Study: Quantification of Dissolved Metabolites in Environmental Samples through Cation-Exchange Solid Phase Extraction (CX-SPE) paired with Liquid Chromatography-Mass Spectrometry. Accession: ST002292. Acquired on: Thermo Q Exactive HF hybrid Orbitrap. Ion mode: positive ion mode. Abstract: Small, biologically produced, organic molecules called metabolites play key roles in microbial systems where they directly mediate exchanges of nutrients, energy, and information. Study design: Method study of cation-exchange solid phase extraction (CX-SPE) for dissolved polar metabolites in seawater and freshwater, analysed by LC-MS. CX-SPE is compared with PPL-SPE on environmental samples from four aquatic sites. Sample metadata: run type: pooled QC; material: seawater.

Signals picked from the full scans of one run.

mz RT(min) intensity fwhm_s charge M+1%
115.050 0.10 1.1e5 5 - -
113.060 0.10 1.0e5 3 - -
149.045 0.10 9.4e4 3 - -
76.040 0.10 7.3e4 4 - -
224.063 0.10 6.4e4 3 - -
111.044 0.10 5.9e4 3 - -
118.069 0.10 5.9e4 3 - -
143.107 0.10 5.8e4 3 - -
109.101 0.10 5.6e4 7 - -
129.091 0.10 5.1e4 3 - -
83.048 0.10 4.2e4 3 - -
135.080 0.10 3.7e4 3 - -
69.034 0.10 2.7e4 3 - -
111.080 0.12 8.1e4 5 - -
150.103 0.12 6.6e4 38 - -
108.045 0.12 6.5e4 9 - -
108.056 0.12 6.5e4 5 - -
164.118 0.12 6.0e4 4 - -
113.097 0.12 4.7e4 3 - -
117.066 0.13 1.0e5 5 - -
98.061 0.13 1.0e5 5 - -
116.071 0.13 6.4e4 13 - -
128.107 0.13 4.5e4 13 - -
128.071 0.13 4.3e4 11 - -
123.056 0.13 4.3e4 20 - -
127.062 0.13 2.6e4 15 - -
336.148 0.15 8.2e4 12 - -
394.189 0.15 7.6e4 6 - -
398.265 0.15 6.9e4 6 - -
289.248 0.15 5.4e4 6 - -
121.029 0.15 3.1e4 23 - -
256.133 0.17 9.1e4 6 - -
533.351 0.17 7.0e4 5 - -
144.077 0.17 6.1e4 16 - -
381.239 0.17 4.5e4 11 - -
383.134 0.17 4.3e4 16 - -
224.100 0.17 4.1e4 16 - -
184.889 0.17 3.1e4 5 - -
75.996 0.18 5.0e4 16 - -
122.060 0.18 4.6e4 47 - -
394.234 0.18 4.1e4 17 - -
449.338 0.18 3.4e4 81 - -
433.255 0.18 3.3e4 16 - -
302.138 0.18 3.3e4 43 - -
540.535 0.18 3.1e4 81 - -
373.995 0.18 2.9e4 8 - -
358.201 0.18 2.9e4 13 - -
302.223 0.18 2.9e4 9 - -
297.192 0.18 2.7e4 12 - -
613.246 0.18 2.3e4 10 - -
382.222 0.18 2.3e4 5 - -
286.176 0.18 2.2e4 9 - -
392.191 0.18 2.1e4 5 - -
282.030 0.20 8.2e4 81 - -
364.212 0.20 3.5e4 10 - -
252.138 0.20 3.4e4 34 - -
148.112 0.20 3.0e4 27 - -
315.301 0.20 2.9e4 88 - -
475.297 0.20 2.8e4 43 - -
136.022 0.22 9.3e4 30 - -
398.126 0.22 6.2e4 30 - -
279.159 0.22 1.8e4 5 - -
108.081 0.23 4.7e4 27 - -
371.229 0.23 2.9e4 17 - -
245.079 0.23 1.8e4 24 - -
213.160 0.23 1.7e4 8 - -
136.971 0.25 8.0e4 28 - -
179.118 0.25 2.1e4 38 - -
151.033 0.25 1.8e4 7 - -
90.011 0.26 4.4e4 17 - -
211.296 0.26 3.3e4 78 - -
212.899 0.26 2.9e4 73 - -
137.071 0.26 2.7e4 69 - -
217.107 0.26 1.8e4 14 - -
82.946 0.26 1.8e4 16 - -
191.129 0.28 1.9e4 24 - -
228.007 0.28 1.7e4 11 - -
138.969 0.29 7.5e4 29 - -
126.078 0.29 3.8e4 20 - -
135.102 0.29 2.5e4 78 - -
218.211 0.29 2.3e4 73 - -
663.454 0.29 2.2e4 18 - -
366.211 0.29 2.0e4 8 - -
158.097 0.31 3.4e4 72 - -
130.065 0.31 2.5e4 44 - -
164.107 0.31 2.4e4 8 - -
207.124 0.31 2.3e4 79 - -
121.076 0.31 2.2e4 12 - -
119.090 0.31 2.0e4 21 - -
91.051 0.33 7.8e4 81 - -
244.264 0.33 2.9e4 44 - -
150.113 0.33 2.5e4 22 - -
120.056 0.33 2.2e4 12 - -
179.064 0.33 2.1e4 18 - -
136.112 0.33 1.8e4 11 - -
406.057 0.33 1.8e4 9 - -
288.144 0.34 2.1e4 12 - -
273.254 0.34 2.0e4 18 - -
505.121 0.34 1.9e4 7 - -
251.055 0.36 2.2e4 20 - -
111.081 0.36 1.6e4 10 - -
78.956 0.38 2.7e4 84 - -
61.062 0.38 2.2e4 28 - -
371.327 0.38 2.0e4 19 - -
158.081 0.38 1.9e4 23 - -
105.070 0.38 1.8e4 9 - -
331.202 0.39 2.8e4 90 - -
177.114 0.39 2.1e4 8 - -
370.186 0.39 2.0e4 12 - -
179.093 0.39 1.4e4 8 - -
166.975 0.41 8.6e4 81 - -
150.091 0.41 2.2e4 41 - -
313.143 0.41 2.0e4 17 - -
144.928 0.42 5.2e4 52 - -
140.986 0.42 3.2e4 94 - -
300.195 0.42 2.6e4 49 - -
403.234 0.42 1.8e4 10 - -
80.948 0.44 5.4e4 109 - -
67.030 0.44 1.8e4 9 - -
113.046 0.44 1.6e4 13 - -
65.027 0.46 5.4e4 517 - -
407.050 0.47 2.7e4 79 - -
82.053 0.47 1.8e4 14 - -
176.118 0.47 1.7e4 10 - -
294.952 0.49 5.6e4 83 - -
416.021 0.49 2.8e4 79 - -
314.018 0.49 2.5e4 71 - -
181.097 0.49 2.2e4 27 - -
536.166 0.49 2.2e4 17 - -
177.114 0.49 2.0e4 9 - -
145.986 0.49 1.6e4 20 - -
256.059 0.50 7.2e4 82 - -
180.160 0.50 2.8e4 80 - -
149.117 0.50 2.6e4 6 - -
317.171 0.50 2.2e4 9 - -
130.061 0.50 1.7e4 7 - -
294.134 0.50 1.5e4 9 - -
137.082 0.52 2.3e4 13 - -
397.398 0.52 1.8e4 8 - -
151.012 0.52 1.8e4 13 - -
364.212 0.52 1.6e4 8 - -
114.103 0.52 1.6e4 7 - -
355.935 0.54 3.9e4 84 - -
308.197 0.54 1.8e4 16 - -
100.040 0.54 1.7e4 12 - -
251.985 0.54 1.6e4 15 - -
261.160 0.54 1.5e4 11 - -
111.067 0.55 9.6e4 178 - -
96.058 0.55 2.5e4 38 - -
112.095 0.55 2.0e4 8 - -
299.160 0.55 2.0e4 19 - -
249.124 0.57 3.1e4 82 - -
124.040 0.57 2.8e4 70 - -
411.261 0.57 2.8e4 26 - -
372.961 0.57 2.7e4 80 - -
175.098 0.57 2.3e4 11 - -
166.086 0.57 2.2e4 33 - -
410.184 0.57 2.1e4 26 - -
128.071 0.57 2.1e4 11 - -
256.264 0.57 2.0e4 6 - -
316.321 0.57 1.9e4 11 - -
212.165 0.57 1.7e4 12 - -
289.176 0.57 1.6e4 24 - -
234.185 0.58 1.7e4 9 - -
227.184 0.60 2.4e4 29 - -
181.109 0.60 2.0e4 7 - -
179.126 0.61 1.6e4 9 - -
94.053 0.61 1.5e4 5 - -
258.243 0.61 1.5e4 6 - -
136.112 0.61 1.4e4 10 - -
82.066 0.63 1.9e4 22 - -
149.060 0.63 1.7e4 19 - -
105.034 0.63 1.5e4 9 - -
357.967 0.64 1.6e4 9 - -
352.321 0.64 1.6e4 15 - -
216.124 0.64 1.4e4 8 - -
126.078 0.68 3.7e4 41 - -
410.375 0.68 2.1e4 35 - -
157.134 0.68 1.7e4 9 - -
225.123 0.68 1.5e4 5 - -
292.036 0.69 9.7e4 109 - -
294.033 0.69 3.9e4 106 - -
178.986 0.69 2.1e4 15 - -
369.101 0.69 2.0e4 9 - -
226.211 0.69 2.0e4 56 - -
493.327 0.69 1.9e4 18 - -
335.978 0.69 1.9e4 25 - -
158.118 0.69 1.9e4 27 - -
382.201 0.69 1.8e4 14 - -
147.092 0.69 1.7e4 9 - -
370.234 0.69 1.6e4 21 - -
162.103 0.71 3.3e4 90 - -
474.145 0.71 2.3e4 10 - -
210.185 0.71 2.1e4 31 - -
421.234 0.71 2.1e4 7 - -
111.081 0.71 1.7e4 17 - -
227.717 0.71 1.7e4 7 - -
82.049 0.71 1.7e4 26 - -
165.139 0.71 1.4e4 14 - -
101.035 0.72 1.6e4 9 - -
